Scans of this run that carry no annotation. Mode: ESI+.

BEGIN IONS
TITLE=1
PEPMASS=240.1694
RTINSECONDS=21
84.0797 10
85.0378 43
88.1103 2
98.9723 15
127.0829 100
139.0829 4
149.0186 7
153.0991 2
156.0392 3
157.0949 3
157.9699 5
158.0065 25
163.0690 4
164.0738 9
180.9719 27
181.0806 3
195.1168 8
198.0838 19
198.1175 8
198.1542 7
198.9380 4
198.9955 3
199.0319 6
223.1110 17
223.1480 12
END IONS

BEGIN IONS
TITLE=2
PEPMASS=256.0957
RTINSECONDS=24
60.0458 1
84.0824 2
85.0385 3
89.0646 1
93.0687 1
95.0859 2
102.0883 4
105.0348 5
113.9498 2
114.0319 3
114.8885 1
114.8931 3
119.9316 1
127.0853 5
127.0938 2
133.0828 3
133.1023 1
163.0754 16
163.0945 2
175.1440 2
181.9612 3
181.9671 2
181.9920 2
193.1570 6
195.9881 4
197.0209 22
199.1265 2
210.1884 7
214.0902 2
238.1817 10
239.1448 28
256.0978 100
END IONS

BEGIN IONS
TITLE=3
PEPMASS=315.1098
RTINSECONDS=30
59.0626 49
88.1128 2
212.1996 1
280.2361 1
297.1968 1
298.2180 1
315.1089 100
END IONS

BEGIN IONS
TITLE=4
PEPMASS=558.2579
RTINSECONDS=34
59.0609 2
88.1144 4
89.0563 2
101.0590 2
119.0942 3
133.0886 2
171.1538 4
172.1082 7
238.0923 17
263.1310 2
279.1044 5
280.1003 7
283.1725 4
291.1708 7
302.1436 4
366.1333 7
393.9681 3
435.8502 5
475.0103 2
495.4309 4
497.9174 9
500.2106 76
523.4662 7
540.0316 4
541.3561 10
556.5875 3
558.2503 100
END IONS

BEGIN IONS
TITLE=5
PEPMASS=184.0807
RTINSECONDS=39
59.0631 4
82.9986 100
84.0808 2
86.0948 4
101.0084 44
111.0045 4
124.0245 54
124.9969 3
125.0411 3
143.0168 5
143.0328 6
143.0535 37
161.0646 5
166.0655 2
184.0827 30
END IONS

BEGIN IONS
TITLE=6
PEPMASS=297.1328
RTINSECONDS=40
79.0553 3
105.0710 8
121.0291 3
122.0325 6
129.0532 5
133.0635 91
149.0235 100
150.0264 98
151.0719 3
184.0228 3
205.0878 10
206.0882 30
255.1337 4
279.1236 9
279.2288 5
280.1608 43
297.1304 59
END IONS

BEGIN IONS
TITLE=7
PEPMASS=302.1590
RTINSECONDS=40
88.1098 8
95.0847 7
98.9751 14
99.0490 7
121.1025 12
123.1179 24
139.1166 13
165.0921 14
171.0976 14
175.1525 10
179.1425 19
180.9745 7
200.9715 78
225.1449 16
229.2209 16
231.2093 41
240.9995 17
241.9937 90
243.1241 23
249.1804 52
267.1969 100
267.2342 64
285.1810 64
285.2011 47
285.2390 40
285.2491 31
END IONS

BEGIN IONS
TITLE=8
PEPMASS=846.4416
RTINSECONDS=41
119.0854 12
135.0800 4
281.1374 8
295.1181 2
397.1980 3
415.2104 100
432.2372 55
846.4408 25
END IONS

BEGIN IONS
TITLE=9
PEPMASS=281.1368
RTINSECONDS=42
57.0374 2
69.0359 8
83.0512 4
85.0288 5
91.0561 7
105.0730 3
107.0860 20
111.0426 5
113.0716 3
119.0841 4
121.0295 6
122.0302 3
123.0325 4
129.0573 7
135.0814 50
147.0656 8
149.0236 54
150.0267 82
151.0288 100
151.0935 2
155.0525 2
158.9977 2
205.0848 4
206.0889 5
207.0934 15
263.1462 2
END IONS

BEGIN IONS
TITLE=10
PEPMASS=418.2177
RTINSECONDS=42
88.1162 8
92.0756 3
107.0831 3
108.0914 6
119.0867 100
120.0911 84
121.0957 20
129.0443 2
133.0656 8
134.0666 3
135.0791 11
136.0891 12
138.0971 3
159.1171 2
160.9902 5
256.9634 3
261.0390 6
279.1260 6
283.1372 13
297.1196 5
358.2024 4
377.1186 22
377.1413 6
383.2840 6
401.2249 4
401.2673 4
401.3589 8
END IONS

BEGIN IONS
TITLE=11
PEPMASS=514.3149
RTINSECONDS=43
83.0880 1
99.0928 1
100.1134 12
119.0859 5
135.0811 1
281.1409 2
415.2117 12
454.1649 3
514.3165 100
END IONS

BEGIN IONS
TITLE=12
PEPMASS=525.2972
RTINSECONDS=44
111.0927 82
119.0888 2
139.1215 3
415.2094 19
525.2961 100
END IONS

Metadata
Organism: Homo sapiens
Run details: medium: delipidated serum DMEM; strain: HuH-7 Lok; treatment: oleic acid 200 uM; genotype: empty vector control; time: 24 h; material: cultured hepatoma cells; method: positive mode QTOF lipidomics
Title: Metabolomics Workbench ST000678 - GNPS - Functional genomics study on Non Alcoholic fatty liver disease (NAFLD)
